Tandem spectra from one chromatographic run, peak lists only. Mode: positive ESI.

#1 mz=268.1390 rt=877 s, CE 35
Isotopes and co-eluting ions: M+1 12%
```text
[136.072,143]
[150.088,291]
[162.935,46]
[180.116,29]
[196.990,167]
[215.190,63]
[232.267,205]
[232.939,998]
[249.224,55]
[250.064,534]
[250.838,999]
```

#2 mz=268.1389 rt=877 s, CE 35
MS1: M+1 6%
```text
[127.086,21]
[136.084,117]
[137.123,54]
[150.065,304]
[151.165,31]
[162.936,36]
[180.088,24]
[197.052,153]
[215.124,74]
[232.198,180]
[232.898,855]
[249.937,483]
[250.809,999]
```

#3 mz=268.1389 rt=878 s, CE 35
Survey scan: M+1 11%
```text
[89.089,258]
[136.092,113]
[137.123,36]
[150.057,334]
[151.112,34]
[163.077,46]
[180.109,29]
[197.020,143]
[215.101,60]
[232.821,999]
[250.118,464]
[250.832,859]
```

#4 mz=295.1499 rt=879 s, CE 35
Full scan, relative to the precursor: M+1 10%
```text
[162.976,25]
[173.031,26]
[180.175,93]
[249.063,999]
[250.029,139]
[278.149,414]
```

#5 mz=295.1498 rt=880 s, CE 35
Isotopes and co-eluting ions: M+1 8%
```text
[163.050,23]
[180.171,77]
[249.073,999]
[250.089,141]
[278.118,362]
```

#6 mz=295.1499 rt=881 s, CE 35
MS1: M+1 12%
```text
[173.068,29]
[180.161,78]
[249.022,999]
[250.062,157]
[278.136,404]
```

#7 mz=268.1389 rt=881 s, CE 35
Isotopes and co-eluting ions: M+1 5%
```text
[89.114,248]
[136.062,76]
[137.167,43]
[150.060,381]
[151.171,48]
[163.035,52]
[180.169,25]
[197.054,132]
[215.180,41]
[232.783,999]
[249.967,583]
[250.858,912]
[251.917,23]
```

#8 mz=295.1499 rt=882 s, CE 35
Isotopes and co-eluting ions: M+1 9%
```text
[173.008,29]
[180.141,69]
[249.064,999]
[250.017,150]
[278.134,329]
```

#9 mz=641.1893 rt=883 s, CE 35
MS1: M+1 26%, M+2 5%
```text
[383.118,999]
[384.199,136]
[494.179,50]
[512.176,864]
[513.134,139]
[623.251,172]
[624.351,48]
```

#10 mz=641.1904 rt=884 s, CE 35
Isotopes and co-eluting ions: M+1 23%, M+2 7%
```text
[383.136,999]
[384.111,138]
[423.195,27]
[494.148,46]
[512.140,857]
[513.135,131]
[552.140,23]
[623.208,182]
[624.182,49]
```

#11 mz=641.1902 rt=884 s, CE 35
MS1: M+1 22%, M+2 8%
```text
[383.130,999]
[384.203,144]
[423.154,30]
[494.101,49]
[512.136,823]
[513.191,138]
[552.097,23]
[623.270,150]
[624.276,40]
```

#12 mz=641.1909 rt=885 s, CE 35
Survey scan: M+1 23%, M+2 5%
```text
[383.101,999]
[384.199,145]
[423.124,26]
[494.188,41]
[512.103,922]
[513.081,138]
[552.185,24]
[623.145,146]
[624.262,33]
```

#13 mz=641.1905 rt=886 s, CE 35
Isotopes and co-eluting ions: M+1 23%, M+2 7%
```text
[383.112,999]
[384.214,156]
[423.166,22]
[494.149,50]
[512.105,927]
[513.122,154]
[623.123,170]
[624.229,53]
```

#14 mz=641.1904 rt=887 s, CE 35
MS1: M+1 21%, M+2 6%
```text
[383.137,999]
[384.094,144]
[423.148,25]
[494.219,54]
[512.072,928]
[513.164,172]
[552.229,27]
[623.127,166]
[624.117,35]
```

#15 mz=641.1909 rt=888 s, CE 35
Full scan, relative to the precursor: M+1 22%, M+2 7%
```text
[383.146,999]
[384.122,156]
[423.152,24]
[494.178,48]
[512.134,861]
[513.219,149]
[623.168,168]
[624.323,26]
```

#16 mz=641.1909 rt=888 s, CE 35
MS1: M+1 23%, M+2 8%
```text
[383.133,999]
[384.131,160]
[423.234,27]
[494.171,48]
[512.146,801]
[513.279,139]
[552.220,23]
[623.178,154]
[624.315,49]
```

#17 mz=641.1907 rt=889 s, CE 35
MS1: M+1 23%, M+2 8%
```text
[383.124,999]
[384.227,151]
[423.192,22]
[494.244,52]
[512.142,937]
[513.225,130]
[552.194,24]
[623.175,175]
[624.290,34]
```

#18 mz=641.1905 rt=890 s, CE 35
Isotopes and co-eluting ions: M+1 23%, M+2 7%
```text
[383.088,999]
[384.113,149]
[423.207,25]
[494.094,50]
[512.151,870]
[513.136,128]
[552.173,30]
[623.187,163]
[624.156,42]
```

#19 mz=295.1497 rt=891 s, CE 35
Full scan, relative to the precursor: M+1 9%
```text
[145.088,21]
[163.133,46]
[180.166,206]
[249.050,742]
[250.067,116]
[250.966,20]
[278.118,999]
[279.103,60]
```

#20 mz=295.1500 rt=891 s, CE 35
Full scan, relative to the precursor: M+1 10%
```text
[145.117,24]
[162.857,63]
[172.935,21]
[180.106,197]
[249.072,637]
[250.090,93]
[251.051,23]
[278.115,999]
[279.160,67]
```

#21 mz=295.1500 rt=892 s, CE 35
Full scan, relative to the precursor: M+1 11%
```text
[145.061,26]
[162.902,55]
[173.202,21]
[180.054,205]
[249.109,785]
[250.092,113]
[251.074,20]
[278.083,999]
[279.200,61]
```

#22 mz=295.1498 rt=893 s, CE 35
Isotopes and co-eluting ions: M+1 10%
```text
[145.026,27]
[162.860,53]
[180.093,158]
[249.070,499]
[250.071,77]
[278.127,999]
[279.211,59]
```

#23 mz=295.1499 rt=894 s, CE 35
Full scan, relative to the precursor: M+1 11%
```text
[145.077,28]
[162.914,72]
[173.008,22]
[180.161,222]
[249.075,710]
[250.015,89]
[250.934,24]
[278.107,999]
[279.220,62]
```

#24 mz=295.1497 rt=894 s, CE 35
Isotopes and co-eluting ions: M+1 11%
```text
[145.024,29]
[163.001,50]
[180.009,159]
[249.048,800]
[250.159,128]
[278.091,999]
[279.218,63]
```

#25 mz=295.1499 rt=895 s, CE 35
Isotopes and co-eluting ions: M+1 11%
```text
[145.072,20]
[163.030,64]
[173.020,38]
[180.081,170]
[249.050,857]
[250.085,137]
[278.086,999]
[279.151,66]
```

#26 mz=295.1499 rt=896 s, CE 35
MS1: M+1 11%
```text
[144.983,27]
[163.068,51]
[173.105,28]
[180.137,135]
[232.795,21]
[249.050,899]
[250.080,141]
[250.952,22]
[278.134,999]
[279.191,54]
```

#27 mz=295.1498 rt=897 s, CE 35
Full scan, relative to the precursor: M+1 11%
```text
[162.976,69]
[173.044,22]
[180.063,149]
[249.091,866]
[250.111,126]
[278.057,999]
[279.231,65]
```

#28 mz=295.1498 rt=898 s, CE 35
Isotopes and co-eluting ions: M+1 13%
```text
[163.099,55]
[180.113,121]
[249.109,921]
[250.066,139]
[251.003,28]
[278.075,999]
[279.130,66]
```

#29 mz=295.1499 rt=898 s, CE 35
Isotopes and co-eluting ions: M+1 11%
```text
[145.131,27]
[163.028,60]
[173.096,21]
[180.100,114]
[249.052,999]
[250.083,151]
[251.065,26]
[278.114,954]
[279.248,62]
```

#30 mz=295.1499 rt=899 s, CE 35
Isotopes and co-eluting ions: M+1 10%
```text
[145.047,30]
[163.087,50]
[173.048,32]
[180.119,85]
[249.084,999]
[250.097,126]
[278.062,862]
[279.179,75]
```

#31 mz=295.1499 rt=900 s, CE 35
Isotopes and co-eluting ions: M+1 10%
```text
[145.137,22]
[162.926,59]
[180.171,83]
[249.044,999]
[250.110,119]
[251.068,20]
[278.130,826]
[279.101,59]
```

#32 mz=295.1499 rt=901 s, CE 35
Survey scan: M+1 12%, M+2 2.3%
```text
[145.034,29]
[163.086,63]
[173.174,26]
[180.024,76]
[232.856,24]
[249.074,999]
[250.058,161]
[250.872,22]
[278.101,964]
[279.122,75]
```

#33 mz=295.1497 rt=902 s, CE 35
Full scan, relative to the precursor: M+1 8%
```text
[145.014,28]
[162.957,43]
[172.922,21]
[180.203,65]
[249.082,999]
[250.065,168]
[250.931,27]
[278.139,875]
[279.289,47]
```

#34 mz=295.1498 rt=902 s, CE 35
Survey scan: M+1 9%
```text
[145.091,33]
[162.954,72]
[173.075,29]
[180.141,75]
[233.041,24]
[249.061,999]
[250.080,138]
[278.131,891]
[279.160,60]
```

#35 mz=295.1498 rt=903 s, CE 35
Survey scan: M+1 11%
```text
[145.053,30]
[162.907,69]
[173.223,25]
[180.037,71]
[232.893,21]
[249.091,922]
[250.104,132]
[250.998,22]
[278.062,999]
[279.098,66]
```

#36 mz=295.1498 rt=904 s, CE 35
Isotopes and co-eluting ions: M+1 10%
```text
[162.877,61]
[180.168,76]
[249.090,916]
[250.088,131]
[278.092,999]
[279.165,83]
```

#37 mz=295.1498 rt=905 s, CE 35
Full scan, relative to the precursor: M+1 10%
```text
[145.160,31]
[162.983,53]
[180.179,55]
[249.080,722]
[250.071,108]
[278.144,999]
[279.264,76]
```

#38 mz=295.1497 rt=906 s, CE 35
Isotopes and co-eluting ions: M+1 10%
```text
[145.105,34]
[162.931,70]
[180.180,80]
[249.046,640]
[250.124,80]
[278.091,999]
[279.216,84]
```

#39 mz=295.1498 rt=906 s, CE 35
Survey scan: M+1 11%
```text
[145.015,37]
[163.046,71]
[180.170,62]
[249.098,530]
[250.133,89]
[278.106,999]
[279.144,80]
```

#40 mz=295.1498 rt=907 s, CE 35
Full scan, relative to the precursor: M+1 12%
```text
[144.975,25]
[163.093,72]
[180.080,70]
[249.070,419]
[250.099,61]
[278.096,999]
[279.203,97]
```

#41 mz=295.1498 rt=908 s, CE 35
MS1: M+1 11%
```text
[145.103,34]
[162.989,67]
[180.123,52]
[232.840,21]
[249.079,395]
[250.117,70]
[278.079,999]
[279.200,83]
```

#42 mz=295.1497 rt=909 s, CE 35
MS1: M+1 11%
```text
[145.036,27]
[162.926,61]
[180.188,62]
[249.069,368]
[250.060,62]
[278.119,999]
[279.201,92]
```

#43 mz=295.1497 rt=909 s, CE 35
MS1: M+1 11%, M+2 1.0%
```text
[145.163,30]
[162.900,68]
[180.185,66]
[249.082,364]
[250.128,48]
[278.100,999]
[279.233,78]
```

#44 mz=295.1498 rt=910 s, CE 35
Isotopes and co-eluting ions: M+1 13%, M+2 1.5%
```text
[145.033,25]
[162.957,61]
[180.167,53]
[232.789,20]
[249.060,351]
[250.020,41]
[278.122,999]
[279.115,80]
```

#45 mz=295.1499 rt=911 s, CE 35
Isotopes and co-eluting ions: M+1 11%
```text
[145.077,32]
[163.057,61]
[180.070,51]
[232.887,23]
[249.082,343]
[250.146,48]
[278.081,999]
[279.215,78]
```

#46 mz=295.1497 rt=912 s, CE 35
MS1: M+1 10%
```text
[145.066,33]
[162.952,68]
[180.023,66]
[249.063,440]
[250.094,63]
[278.067,999]
[279.169,75]
```

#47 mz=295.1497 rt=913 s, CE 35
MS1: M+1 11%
```text
[145.064,34]
[162.946,63]
[180.078,64]
[249.099,469]
[250.125,66]
[278.095,999]
[279.198,70]
```

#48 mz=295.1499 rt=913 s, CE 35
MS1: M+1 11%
```text
[144.968,37]
[162.973,57]
[173.124,25]
[180.206,67]
[249.066,618]
[250.090,103]
[278.104,999]
[279.188,93]
```

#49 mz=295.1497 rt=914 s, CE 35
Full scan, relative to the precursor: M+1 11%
```text
[145.134,34]
[162.982,75]
[180.023,75]
[232.887,29]
[249.083,724]
[250.095,111]
[278.093,999]
[279.130,82]
```

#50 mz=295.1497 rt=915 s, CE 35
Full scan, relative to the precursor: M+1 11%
```text
[144.973,24]
[163.019,70]
[173.085,24]
[180.045,52]
[232.795,21]
[249.080,944]
[250.069,139]
[250.917,21]
[278.075,999]
[279.102,63]
```

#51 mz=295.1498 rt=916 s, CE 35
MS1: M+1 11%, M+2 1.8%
```text
[145.034,28]
[162.903,56]
[173.014,35]
[180.168,50]
[249.057,999]
[250.030,125]
[250.997,23]
[278.098,768]
[279.135,53]
```

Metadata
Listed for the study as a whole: Lotus japonicus, blank sample
Acquired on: LTQ-FT (Thermo Fisher Scientific)
Sample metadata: organism: Lotus japonicus; tissue: flower; ecotype: MG-20
Dataset: Lotus japonicus flower metabolite analysis
Repository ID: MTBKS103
